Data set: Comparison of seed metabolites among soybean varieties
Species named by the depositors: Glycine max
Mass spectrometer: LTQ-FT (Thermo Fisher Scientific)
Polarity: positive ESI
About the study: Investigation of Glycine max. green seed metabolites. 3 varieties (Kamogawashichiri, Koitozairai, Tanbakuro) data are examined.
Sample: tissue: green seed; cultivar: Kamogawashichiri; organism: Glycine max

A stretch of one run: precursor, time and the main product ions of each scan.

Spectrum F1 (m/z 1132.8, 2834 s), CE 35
m/z | intensità
--- | ---
1043.3 | 0.05
1101.5 | 1.00
1102.4 | 0.03

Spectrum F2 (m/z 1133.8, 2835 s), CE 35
m/z | intensità
--- | ---
1101.5 | 1.00
1102.5 | 0.48

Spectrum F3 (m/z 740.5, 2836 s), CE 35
m/z | intensità
--- | ---
595.5 | 0.13
596.5 | 0.07
597.5 | 0.05
598.9 | 0.09
599.5 | 1.00
600.5 | 0.43

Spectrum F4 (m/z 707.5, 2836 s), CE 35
m/z | intensità
--- | ---
595.5 | 1.00
596.6 | 0.20

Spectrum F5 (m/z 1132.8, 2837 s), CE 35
m/z | intensità
--- | ---
1101.5 | 1.00
1102.5 | 0.05

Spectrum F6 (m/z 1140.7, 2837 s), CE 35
m/z | intensità
--- | ---
1010.6 | 0.06
1081.7 | 1.00
1082.7 | 0.58
1083.7 | 0.23
1084.6 | 0.08
1111.6 | 0.03
1121.7 | 0.43
1122.7 | 0.26
1123.7 | 0.10
1124.9 | 0.03

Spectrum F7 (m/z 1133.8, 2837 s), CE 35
m/z | intensità
--- | ---
1043.6 | 0.03
1101.5 | 1.00
1102.6 | 0.50

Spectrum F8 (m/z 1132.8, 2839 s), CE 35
m/z | intensità
--- | ---
1043.5 | 0.06
1101.5 | 1.00
1102.5 | 0.05

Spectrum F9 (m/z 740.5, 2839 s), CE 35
m/z | intensità
--- | ---
595.5 | 0.11
596.5 | 0.04
597.6 | 0.06
599.4 | 1.00
600.4 | 0.36

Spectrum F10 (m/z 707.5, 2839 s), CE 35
m/z | intensità
--- | ---
317.4 | 0.05
595.5 | 1.00
596.5 | 0.22

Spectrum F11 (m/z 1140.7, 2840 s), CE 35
m/z | intensità
--- | ---
1010.6 | 0.03
1053.7 | 0.05
1081.6 | 1.00
1082.6 | 0.64
1083.6 | 0.22
1084.7 | 0.07
1111.7 | 0.03
1121.6 | 0.39
1122.6 | 0.24
1123.6 | 0.10

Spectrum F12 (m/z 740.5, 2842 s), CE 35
m/z | intensità
--- | ---
595.5 | 0.08
596.6 | 0.04
599.5 | 1.00
600.5 | 0.33
